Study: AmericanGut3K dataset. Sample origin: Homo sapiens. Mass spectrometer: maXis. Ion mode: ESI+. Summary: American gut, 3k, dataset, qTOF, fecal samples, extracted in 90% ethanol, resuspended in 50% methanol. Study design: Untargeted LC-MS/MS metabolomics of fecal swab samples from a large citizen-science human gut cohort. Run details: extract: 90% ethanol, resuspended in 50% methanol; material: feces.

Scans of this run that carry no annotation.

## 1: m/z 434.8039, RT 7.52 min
98.9838/1.000|283.2635/0.319|414.2977/0.251|235.2411/0.219|174.0730/0.140|284.2658/0.138|255.2323/0.133|262.2029/0.120|426.1633/0.103|183.0818/0.098|166.0898/0.091|332.2236/0.088|240.1118/0.084|144.0905/0.079|173.0012/0.079|410.0678/0.079|194.9899/0.076|267.1646/0.076|122.1022/0.074|230.9832/0.074|239.2374/0.074|281.1040/0.074

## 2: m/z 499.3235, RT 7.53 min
499.3252/1.000|283.2630/0.099|497.3416/0.054|133.0845/0.053|87.0453/0.048|239.2395/0.041|373.2301/0.040|435.3107/0.037|116.0728/0.034|137.1352/0.033|317.0853/0.033|166.0903/0.031|221.1299/0.031|436.3111/0.031|489.8525/0.030|497.2967/0.028|85.0992/0.027|365.2258/0.027|381.2896/0.027|393.2060/0.027|496.3239/0.027|121.1002/0.026

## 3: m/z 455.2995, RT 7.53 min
455.2955/1.000|313.2790/0.089|257.2392/0.066|132.1014/0.061|453.3406/0.059|89.0576/0.052|98.9856/0.049|199.1161/0.049|239.1432/0.049|434.2376/0.049|269.1918/0.044|259.0989/0.040|287.8195/0.040|345.2112/0.040|417.3337/0.040|337.2357/0.038|228.2034/0.033|426.3271/0.033|288.0664/0.031|401.3594/0.031

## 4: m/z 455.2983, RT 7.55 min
455.2998/1.000|327.2229/0.055|397.2219/0.052|180.1005/0.051|453.3232/0.051|355.2083/0.039|171.1372/0.037|123.1176/0.036|375.2998/0.032|173.1302/0.031|359.2906/0.031|410.3006/0.029|279.2033/0.027|289.1507/0.026|289.2816/0.026|393.2930/0.026|333.2847/0.025|165.1642/0.024|168.0953/0.024|395.3739/0.022|452.3621/0.022|283.2655/0.021

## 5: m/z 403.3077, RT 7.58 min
283.2646/1.000|120.0801/0.230|166.0884/0.227|284.2721/0.161|119.0705/0.047|217.0919/0.041

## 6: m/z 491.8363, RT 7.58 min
283.2636/1.000|284.2690/0.292|309.2790/0.259|89.0606/0.116|310.2798/0.066|164.1047/0.054|146.0916/0.048|320.1263/0.048|475.3647/0.047|112.0749/0.041|263.0713/0.041|155.1036/0.040|177.1127/0.040|188.1034/0.040|462.8059/0.040

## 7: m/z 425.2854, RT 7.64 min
425.2862/1.000|138.0884/0.092|358.2363/0.092|111.1138/0.087|140.0947/0.085|165.0901/0.080|191.1114/0.077|218.1972/0.077|423.2357/0.075|131.0835/0.072|117.0823/0.065|163.0789/0.065|273.2391/0.062|178.0498/0.060|289.2126/0.060|364.9942/0.060|293.6893/0.057|423.1716/0.057|85.0293/0.055|241.1831/0.055|135.0777/0.052|341.1580/0.052

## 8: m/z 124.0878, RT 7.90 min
124.0868/1.000|106.0693/0.072

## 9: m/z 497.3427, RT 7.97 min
497.3425/1.000|311.2962/0.445|133.0843/0.202|495.3248/0.181|227.2046/0.116|457.3594/0.095|495.4083/0.090|312.2945/0.088|494.3216/0.088|283.2650/0.080|495.3858/0.079|89.0572/0.072|171.1357/0.066|240.0179/0.066|212.1631/0.061|119.0913/0.058|177.1096/0.058|145.0748/0.056|165.1603/0.056|131.0664/0.055|495.1994/0.055|117.0744/0.053

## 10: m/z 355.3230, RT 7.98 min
331.3017/1.000|349.3101/0.261|332.3068/0.249|159.0961/0.152|313.3040/0.143|77.0027/0.140|314.2927/0.140|81.0723/0.115|139.0800/0.112|242.0236/0.106|76.9393/0.100|121.0686/0.100|337.2593/0.100|139.1535/0.097|279.1582/0.097|355.3199/0.097|163.1140/0.095|83.0851/0.086|107.0538/0.086|172.0597/0.083|235.1859/0.083|277.2277/0.080

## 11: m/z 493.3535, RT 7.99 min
311.2936/1.000|89.0579/0.399|133.0853/0.316|312.2972/0.224|177.1124/0.223|227.2004/0.179|199.1685/0.147|98.9863/0.056|146.0967/0.054|297.2879/0.054|166.0889/0.051|262.1853/0.045|362.7318/0.045|449.3867/0.045|83.0803/0.044|281.2407/0.044|362.2326/0.041|485.2983/0.041

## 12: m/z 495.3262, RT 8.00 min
311.2947/1.000|495.3219/0.960|312.2961/0.250|89.0588/0.205|133.0844/0.140|177.1122/0.065|267.2684/0.058|221.1366/0.052|166.0865/0.043|313.2971/0.040|134.0917/0.040

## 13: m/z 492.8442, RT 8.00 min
311.2963/1.000|133.0854/0.252|312.3004/0.242|89.0592/0.191|227.2041/0.142|199.1678/0.103|177.1099/0.075|267.2692/0.061|297.2834/0.059|171.1394/0.056|151.1458/0.054|490.4234/0.051|95.0851/0.049|151.1013/0.049|221.1334/0.049|87.0439/0.043|446.8306/0.042|484.3283/0.041

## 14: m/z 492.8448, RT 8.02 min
311.2951/1.000|133.0859/0.180|89.0575/0.138|312.2956/0.099|214.1390/0.045|267.2666/0.045

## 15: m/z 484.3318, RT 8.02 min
311.2955/1.000|312.2955/0.294|482.3965/0.288|89.0584/0.153|464.3968/0.136|95.0840/0.088|177.1106/0.076|465.4226/0.060|481.3477/0.058|268.2658/0.053|481.2631/0.051|417.9917/0.050|118.0929/0.046|351.2103/0.044|371.2704/0.044|441.2682/0.044|229.0476/0.043|481.4082/0.043|415.4353/0.042|484.3275/0.042|197.1506/0.041

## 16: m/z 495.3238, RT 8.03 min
495.3239/1.000|311.2960/0.397|312.2981/0.101|133.0841/0.096|89.0584/0.060|177.1119/0.059|267.2730/0.035|313.3004/0.024|492.3294/0.022|484.3267/0.019|85.0998/0.018|431.3815/0.017|312.2644/0.016

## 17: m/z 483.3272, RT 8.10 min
483.3298/1.000|464.3887/0.122|481.3398/0.088|173.1530/0.062|463.3965/0.062|117.0936/0.061|352.2147/0.057|311.2963/0.050|185.1371/0.045|111.1173/0.044|120.0896/0.043|231.1949/0.043|307.1662/0.043|193.2059/0.040|288.1641/0.039|463.3618/0.039|188.9461/0.037|81.0303/0.036|177.1374/0.036|175.0878/0.035|115.1125/0.033|443.8413/0.033

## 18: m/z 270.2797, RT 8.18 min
270.2810/1.000|252.2725/0.122|97.0975/0.091|108.0961/0.058|251.1239/0.057|197.8537/0.048|223.2279/0.043|83.0848/0.041|99.1139/0.040|170.0145/0.040|189.1146/0.036|227.0732/0.027

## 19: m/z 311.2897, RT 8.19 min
311.2931/1.000|265.0469/0.052|81.0709/0.047|309.3144/0.031|207.2111/0.030|111.1077/0.028|125.0946/0.028|113.0626/0.026|309.7074/0.025|184.0611/0.024|309.1274/0.024|122.0600/0.023|270.2796/0.023|293.1910/0.020

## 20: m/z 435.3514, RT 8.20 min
98.9838/1.000|433.2995/0.516|116.9929/0.251|198.9915/0.118|295.7055/0.110|210.9965/0.104|213.0052/0.099|197.0074/0.091|89.0597/0.086|205.0892/0.086|281.1065/0.080|268.0856/0.075|393.0318/0.064|164.9857/0.061|346.2651/0.061|397.2352/0.061|313.2958/0.056|432.3560/0.056|198.0098/0.051|415.2141/0.051|267.0938/0.045

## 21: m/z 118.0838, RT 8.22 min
118.0861/1.000|118.0609/0.119|117.7947/0.079

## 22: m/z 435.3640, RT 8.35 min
98.9834/1.000|311.2935/0.458|433.2965/0.157|213.0109/0.146|312.3026/0.139|435.3605/0.093|267.1699/0.082|127.1454/0.055|233.0001/0.050|177.1673/0.049|419.0823/0.049|199.0056/0.047|299.1811/0.047|433.2072/0.047|132.0990/0.046|198.9861/0.044|247.0083/0.043|316.7260/0.043|205.1890/0.041|242.2820/0.041

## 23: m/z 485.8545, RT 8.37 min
483.3669/1.000|336.2634/0.110|133.0863/0.101|292.2957/0.096|280.8019/0.085|425.4615/0.083|89.0499/0.080|468.4094/0.080|81.0662/0.073|196.1320/0.071|477.8606/0.069|347.2350/0.067|483.4646/0.067|197.1147/0.062|283.1719/0.062|466.3511/0.062|166.0924/0.060|466.3983/0.060|163.1080/0.050|351.1921/0.050|205.1768/0.046|381.3596/0.046

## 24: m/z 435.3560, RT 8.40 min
98.9832/1.000|433.2951/0.152|213.0053/0.102|116.9927/0.088|311.2980/0.069|197.0113/0.052|229.0036/0.044

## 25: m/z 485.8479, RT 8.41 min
483.3682/1.000|483.3062/0.177|117.0929/0.115|314.2442/0.097|135.1186/0.092|95.0901/0.083|213.1316/0.074|483.8031/0.069|263.1541/0.067|311.3074/0.065|404.1840/0.065|177.1079/0.062|310.2803/0.062|303.1661/0.060|482.4006/0.060|295.1534/0.058|115.0771/0.055|313.2885/0.055|87.0424/0.053|98.0685/0.053|340.2032/0.053|199.1951/0.051

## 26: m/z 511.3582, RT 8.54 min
511.3621/1.000|508.4232/0.049|282.2757/0.044|142.0255/0.042|492.4194/0.038|465.1958/0.037|169.1083/0.035|279.1267/0.035|411.2781/0.035|203.1751/0.034|311.2957/0.032|185.9643/0.031|98.9824/0.028|125.1259/0.027|87.0434/0.026|85.0970/0.025|99.0755/0.024|229.1750/0.024|471.3734/0.024|311.1718/0.023|509.5505/0.022|299.2922/0.021

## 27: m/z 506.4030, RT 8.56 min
311.2961/1.000|503.2891/0.276|312.3023/0.223|504.2846/0.169|496.3423/0.079|107.0681/0.063|490.3925/0.061|461.3665/0.057|99.0803/0.056|388.3274/0.056|389.8073/0.056|363.2110/0.052|119.0852/0.050|195.1246/0.050|423.1044/0.050|321.3050/0.048|411.0898/0.048|461.3912/0.048|503.3722/0.047|369.3429/0.045|228.1981/0.043|434.7522/0.043

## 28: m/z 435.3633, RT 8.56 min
98.9832/1.000|433.3005/0.223|229.0046/0.152|191.1059/0.097|116.9971/0.095|216.9821/0.051|199.0139/0.041|433.3473/0.041

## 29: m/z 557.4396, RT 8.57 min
555.3872/1.000|557.4424/0.606|554.4282/0.051

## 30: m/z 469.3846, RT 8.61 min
469.3880/1.000|467.3355/0.653|331.9245/0.045|90.0545/0.039|208.0614/0.036|467.4125/0.035|98.9866/0.034|467.2588/0.034|97.0997/0.032|229.0483/0.032|402.3853/0.031|361.2007/0.030|134.0805/0.027|158.0854/0.027|310.8033/0.027|375.1825/0.027|423.3575/0.027

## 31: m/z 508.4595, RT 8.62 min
491.4394/1.000|506.4508/0.233|311.2910/0.207|492.4348/0.204|177.1101/0.200|508.4593/0.193|312.2964/0.178|488.4773/0.167|467.0334/0.146|175.1276/0.142|283.2618/0.135|494.4291/0.135|465.3599/0.127|467.7202/0.127|283.1771/0.124|465.3931/0.124|505.5039/0.120|136.0528/0.116|380.2414/0.113|366.6777/0.109|175.1450/0.105|341.3488/0.105

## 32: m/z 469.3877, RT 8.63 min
469.3871/1.000|467.3346/0.111|467.2438/0.032|466.3751/0.024|466.2974/0.021|466.5212/0.020|143.1118/0.016|227.2073/0.015|467.4471/0.015|347.2300/0.013|349.3383/0.013|356.9670/0.013|467.5022/0.013|311.1714/0.012|448.2787/0.012|285.2794/0.011|145.8935/0.011|233.2289/0.011|384.2423/0.011|140.0716/0.011|163.1153/0.011|241.1006/0.010

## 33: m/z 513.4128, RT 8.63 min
513.4149/1.000|511.3615/0.204|142.0244/0.053|496.4857/0.033|511.4178/0.031|511.3003/0.028|339.2830/0.024|493.7749/0.022|176.1437/0.021|422.3989/0.021|510.2827/0.019|195.1133/0.018|264.2679/0.018|347.7329/0.018|510.4187/0.018|113.1282/0.016|144.0286/0.016|194.1148/0.016|280.2636/0.016|173.1370/0.015|452.4077/0.015|490.5511/0.015

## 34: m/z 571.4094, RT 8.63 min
569.4039/1.000|173.1520/0.556|115.1125/0.460|81.0291/0.333|571.4151/0.232|243.1710/0.203|117.0892/0.194|568.4177/0.178|231.1987/0.166|569.3281/0.150|185.1347/0.148|272.1957/0.123|232.1971/0.118|214.1548/0.116|99.0427/0.114|129.0817/0.114|307.1910/0.107|107.0824/0.102|197.1257/0.098|291.2157/0.098|86.0614/0.093|284.3083/0.091

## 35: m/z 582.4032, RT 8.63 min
582.4031/1.000|311.2927/0.414|580.3826/0.133|115.1080/0.129|214.1526/0.116|580.4766/0.111|579.3925/0.109|579.7300/0.104|283.2573/0.098|579.4254/0.086|280.2427/0.082|243.1769/0.081|314.7440/0.070|173.1555/0.069|255.1597/0.067|519.4084/0.062|580.0620/0.062|102.0664/0.060|191.0848/0.060|579.1052/0.060|579.9094/0.060|579.3407/0.059

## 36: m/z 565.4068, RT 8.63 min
565.4077/1.000|311.2917/0.190|310.3129/0.180|247.2410/0.177|282.2807/0.152|265.2567/0.149|563.3919/0.128|197.1336/0.114|266.2538/0.079|144.0953/0.071|185.1554/0.070|283.2646/0.068|170.1124/0.063|389.3586/0.063|249.2048/0.062|456.6576/0.062|227.1990/0.060|85.0997/0.059|246.1675/0.059|175.1465/0.057|244.1416/0.057|299.2968/0.057

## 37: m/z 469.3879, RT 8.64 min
469.3860/1.000|467.3301/0.093|466.3075/0.037|467.5032/0.037|467.3882/0.025|467.2773/0.025|239.1514/0.024|466.3672/0.019|466.4967/0.018|165.1658/0.016|184.2160/0.015|198.2253/0.015|341.2849/0.014|407.2894/0.013|89.0582/0.013|406.7358/0.013|123.1159/0.013|208.0636/0.013|304.1238/0.013|421.3494/0.012|87.0418/0.012|424.8754/0.012

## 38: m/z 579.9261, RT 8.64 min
579.9191/1.000|231.1955/0.992|115.1103/0.931|559.4768/0.847|311.2913/0.725|243.1765/0.649|577.4016/0.611|463.3780/0.534|117.0902/0.481|81.0290/0.473|459.3849/0.435|415.3525/0.405|214.1505/0.397|233.1708/0.397|272.7064/0.389|577.9221/0.389|272.1950/0.366|185.1338/0.359|330.1687/0.351|462.3767/0.336|135.1103/0.328|577.4849/0.328

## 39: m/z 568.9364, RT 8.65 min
115.1115/1.000|185.1310/0.642|566.4100/0.629|565.4133/0.567|214.1554/0.521|283.2654/0.488|173.1556/0.467|81.0293/0.438|231.1981/0.438|310.3074/0.367|265.2493/0.329|282.2810/0.321|548.5126/0.317|174.1572/0.292|270.2219/0.283|289.2360/0.279|566.5769/0.258|243.1721/0.246|117.0929/0.242|429.2745/0.238|175.1457/0.229|176.1415/0.225

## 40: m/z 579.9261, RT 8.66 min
115.1102/1.000|173.1533/0.574|185.1317/0.429|579.9244/0.379|559.4760/0.312|214.1526/0.262|231.1978/0.253|117.0941/0.232|311.2957/0.221|577.4883/0.206|371.2352/0.168|95.0768/0.165|89.0632/0.147|247.2323/0.135|330.2417/0.135|318.2127/0.132|291.2306/0.124|361.3307/0.124|459.3804/0.121|244.1766/0.115|262.2512/0.115|186.1344/0.112

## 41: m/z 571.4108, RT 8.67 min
173.1530/1.000|115.1083/0.604|569.4032/0.492|214.1521/0.482|233.1760/0.327|185.1356/0.293|231.1937/0.215|81.0298/0.212|117.0904/0.202|175.1317/0.175|159.1163/0.173|568.3970/0.167|105.0683/0.157|243.1826/0.147|367.2965/0.128|569.3022/0.120|330.2429/0.115|535.3283/0.113|187.1426/0.107|275.1252/0.105|99.0786/0.099|144.0989/0.099

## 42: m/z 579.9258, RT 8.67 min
173.1518/1.000|115.1116/0.871|231.1950/0.593|214.1564/0.572|559.4641/0.402|579.9336/0.381|272.1997/0.376|311.2945/0.361|81.0299/0.309|541.4564/0.304|174.1555/0.289|405.3155/0.268|312.2992/0.263|243.1789/0.258|569.4258/0.242|577.4664/0.227|207.2107/0.222|200.1145/0.217|285.0707/0.217|429.3051/0.217|576.4242/0.217|185.1322/0.211

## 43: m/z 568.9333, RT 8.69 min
173.1525/1.000|115.1109/0.475|175.1327/0.397|231.1912/0.390|214.1555/0.373|227.1991/0.339|566.5732/0.319|310.3092/0.268|266.2608/0.264|281.2946/0.247|309.2798/0.234|117.0890/0.220|566.4059/0.217|311.3108/0.207|116.1142/0.180|483.3714/0.163|561.3870/0.159|565.3598/0.153|327.3368/0.149|263.0832/0.146|563.3983/0.142|476.3511/0.139

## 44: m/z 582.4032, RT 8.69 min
582.4036/1.000|115.1101/0.175|579.4315/0.130|81.0279/0.108|173.1531/0.096|580.4387/0.096|561.5035/0.091|175.1312/0.079|580.3945/0.076|580.4957/0.074|214.1540/0.070|227.1990/0.070|487.3205/0.070|264.2644/0.068|186.1334/0.065|312.3035/0.065|580.6132/0.062|115.0642/0.060|185.1421/0.056|89.0609/0.054|203.1259/0.054|579.9009/0.053

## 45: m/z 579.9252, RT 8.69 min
173.1526/1.000|559.4793/0.721|121.1009/0.459|215.1552/0.436|233.1768/0.436|214.1537/0.424|115.1141/0.372|265.2143/0.372|185.1326/0.343|579.9293/0.320|157.1263/0.291|81.0304/0.285|97.0655/0.285|279.2237/0.267|311.2914/0.267|159.1386/0.256|243.1816/0.256|273.1878/0.256|391.3525/0.238|224.0697/0.233|88.0489/0.227|197.0558/0.227

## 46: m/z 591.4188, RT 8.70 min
591.4195/1.000|310.3120/0.690|311.3081/0.370|227.1990/0.356|588.8917/0.293|588.3913/0.159|589.3549/0.153|327.3306/0.134|99.0820/0.118|334.2371/0.115|83.9059/0.112|543.4886/0.110|143.0900/0.104|479.2037/0.104|103.0393/0.101|210.1893/0.101|574.5134/0.090|183.1687/0.088|352.1510/0.088|211.1288/0.085|417.3739/0.085|80.0610/0.082

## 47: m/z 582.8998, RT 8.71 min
227.2017/1.000|173.1525/0.923|571.4102/0.607|272.2058/0.538|115.1095/0.521|579.8740/0.513|580.9338/0.479|579.4916/0.453|581.3550/0.436|580.4881/0.427|579.9199/0.384|580.4413/0.368|210.7994/0.359|554.7306/0.350|244.8233/0.342|117.0981/0.333|429.2864/0.333|378.8214/0.308|405.3806/0.308|563.5168/0.308|155.1053/0.299|185.1351/0.299

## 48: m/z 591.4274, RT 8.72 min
591.4269/1.000|588.8893/0.871|588.3929/0.758|310.3092/0.733|309.3241/0.270|227.2005/0.236|589.3905/0.212|339.3299/0.206|175.1318/0.156|311.3130/0.147|155.0773/0.132|441.3652/0.132|230.1174/0.117|427.3178/0.117|166.1293/0.110|176.1343/0.107|286.2125/0.107|338.3495/0.107|179.1071/0.104|310.9600/0.104|173.1555/0.101|356.2678/0.101

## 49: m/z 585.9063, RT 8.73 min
227.1999/1.000|585.9101/0.501|582.8970/0.252|582.4057/0.143|228.2022/0.131|583.0181/0.111|583.4072/0.095|282.2776/0.093|547.5276/0.093|564.5370/0.086|301.1989/0.082|166.1289/0.072|199.1691/0.066|200.1725/0.064|583.3091/0.064|310.2800/0.063|443.2248/0.059|158.0562/0.057|322.2538/0.057|363.3499/0.057|559.8726/0.055|96.0887/0.054

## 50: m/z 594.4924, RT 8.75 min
339.3269/1.000|310.3108/0.738|594.4883/0.257|591.4252/0.189|311.3078/0.094|309.3304/0.090|133.0840/0.087|87.0404/0.083|279.2279/0.082|310.2722/0.080|592.4189/0.077|265.1313/0.072|531.6873/0.072|253.1611/0.065|159.1431/0.063|327.3387/0.063|204.1443/0.060|577.4648/0.058|242.2006/0.057|592.4670/0.057|590.7141/0.055|297.2673/0.053

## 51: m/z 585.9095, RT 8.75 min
227.1991/1.000|117.0885/0.194|582.3517/0.177|583.4395/0.168|273.1689/0.139|255.2337/0.126|582.9218/0.126|199.1318/0.117|331.2170/0.102|546.5117/0.099|227.1597/0.097|228.1956/0.097|228.2139/0.095|133.0933/0.088|301.2059/0.088|372.7366/0.088|203.1707/0.086|445.9966/0.084|585.9122/0.084|177.1129/0.082|243.9547/0.079|280.1886/0.079

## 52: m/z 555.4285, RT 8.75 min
555.4250/1.000|553.8495/0.083|111.0839/0.051|177.1169/0.051|553.3470/0.044|373.0675/0.040|419.4362/0.039|228.1927/0.038|377.2720/0.038|81.0309/0.037|99.0761/0.037|243.1854/0.036|81.0674/0.035|107.0796/0.035|323.9688/0.034|279.2299/0.033|296.2635/0.033|433.3656/0.033|145.1045/0.031|266.9979/0.031|87.0416/0.030|175.1324/0.029

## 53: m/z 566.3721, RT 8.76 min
566.3733/1.000|227.2004/0.385|310.3122/0.349|563.3909/0.217|265.2442/0.157|563.8938/0.146|564.3901/0.139|282.2814/0.137|283.2594/0.134|200.1277/0.107|311.3120/0.094|228.2054/0.090|123.1149/0.074|247.2569/0.074|248.2461/0.074|281.2924/0.074|105.0699/0.072|464.2735/0.067|202.1320/0.061|227.1735/0.060|248.9879/0.060|310.2858/0.060

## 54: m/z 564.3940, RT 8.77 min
227.1989/1.000|282.2756/0.764|561.3315/0.703|310.3134/0.698|283.2695/0.490|561.4011/0.354|281.2940/0.340|562.4272/0.278|265.2551/0.269|310.2661/0.260|327.3365/0.245|338.2409/0.241|562.3331/0.241|561.4738/0.236|199.1729/0.231|299.3025/0.226|228.2063/0.217|185.1631/0.198|234.1737/0.198|117.0877/0.184|273.1791/0.184|515.3484/0.184

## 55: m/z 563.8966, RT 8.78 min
561.3194/1.000|227.1997/0.967|310.3089/0.581|563.8975/0.500|283.2626/0.490|132.1015/0.300|228.2014/0.300|282.2748/0.300|121.1038/0.248|265.2548/0.243|562.3190/0.214|215.1476/0.195|235.1588/0.190|298.2445/0.186|142.0853/0.181|160.1147/0.176|175.1305/0.171|98.9851/0.167|281.2919/0.162|561.2031/0.162|115.1081/0.157|137.1007/0.157

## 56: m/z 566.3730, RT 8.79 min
566.3721/1.000|227.2007/0.490|282.2807/0.446|310.3108/0.293|563.9066/0.261|117.0556/0.255|265.2564/0.226|564.4070/0.223|283.2621/0.191|563.4625/0.185|311.3148/0.167|299.3090/0.161|233.1783/0.126|250.0861/0.123|547.5060/0.120|192.0953/0.111|222.1576/0.111|283.2950/0.103|211.1479/0.097|233.1029/0.094|247.1679/0.094|309.3179/0.094

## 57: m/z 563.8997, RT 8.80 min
561.3298/1.000|282.2759/0.810|227.2003/0.701|265.2520/0.375|283.2611/0.335|563.8956/0.281|133.0854/0.276|311.3117/0.271|177.1117/0.262|310.3097/0.258|113.0526/0.235|161.1257/0.231|102.0608/0.217|167.1451/0.217|84.0918/0.199|415.2681/0.190|144.1142/0.181|457.2744/0.181|560.4800/0.181|562.3356/0.177|85.0969/0.163|307.1933/0.163

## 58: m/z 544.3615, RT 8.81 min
544.3658/1.000|227.2014/0.579|541.3874/0.214|203.1317/0.186|529.4908/0.152|541.8741/0.139|212.8717/0.133|542.4694/0.133|542.3521/0.130|177.1328/0.127|306.7268/0.105|255.2363/0.096|256.1275/0.093|184.1743/0.090|142.0269/0.087|189.0667/0.087|285.3192/0.084|97.0996/0.077|231.1470/0.077|307.2575/0.077|163.0781/0.074|524.3779/0.074

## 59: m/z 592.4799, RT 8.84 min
227.2032/1.000|199.1686/0.758|592.4849/0.758|117.0900/0.495|310.3097/0.451|175.1319/0.347|171.1365/0.325|115.1110/0.268|255.2310/0.256|256.2381/0.197|172.1412/0.189|233.1713/0.189|590.3994/0.177|173.1520/0.153|200.1658/0.113|311.3190/0.109|87.0642/0.106|174.1566/0.099|101.0928/0.091|118.0948/0.091|133.0835/0.088|576.4694/0.088

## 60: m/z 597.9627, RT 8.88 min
173.1523/1.000|117.0915/0.759|115.1100/0.636|233.1712/0.425|185.1323/0.378|81.0298/0.344|231.1909/0.341|269.7160/0.224|214.1528/0.184|311.3140/0.182|307.2399/0.165|327.7615/0.152|594.5964/0.150|232.1863/0.142|595.3143/0.133|186.1276/0.130|465.3325/0.130|168.1003/0.123|174.1464/0.123|175.1308/0.123|243.1784/0.123|114.9639/0.115

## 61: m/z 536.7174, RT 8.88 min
282.2801/1.000|281.2941/0.196|186.1284/0.154|175.1355/0.123|223.0686/0.120|215.1500/0.115|479.4306/0.115|166.1687/0.112|244.1706/0.109|355.0652/0.104|223.9661/0.101|300.7168/0.098|273.1853/0.095|89.0625/0.092|296.2625/0.092|81.0298/0.090|534.5150/0.090|311.2907/0.087|193.1343/0.084|234.1810/0.084|489.8344/0.084|534.4160/0.084

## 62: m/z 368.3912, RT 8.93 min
368.3918/1.000|351.3669/0.118|177.1295/0.115|366.3790/0.115|229.1945/0.108|254.1469/0.108|200.2067/0.105|311.2993/0.096|192.0789/0.092|81.0694/0.089|186.2255/0.089|172.1678/0.086|200.9454/0.086|307.1447/0.083|309.2688/0.080|117.0894/0.076|225.1466/0.054|270.2779/0.054|249.1829/0.051

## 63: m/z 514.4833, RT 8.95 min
512.4539/1.000|514.4866/0.929|496.4750/0.707|242.2487/0.657|511.4063/0.596|512.4125/0.455|511.3313/0.444|223.2011/0.384|76.0411/0.364|131.0726/0.344|185.9436/0.333|149.0460/0.303|107.0836/0.293|137.1328/0.293|206.0349/0.293|287.8620/0.293|419.2379/0.293|422.3867/0.293|512.3718/0.293|301.1993/0.283|497.4865/0.283|109.0942/0.273
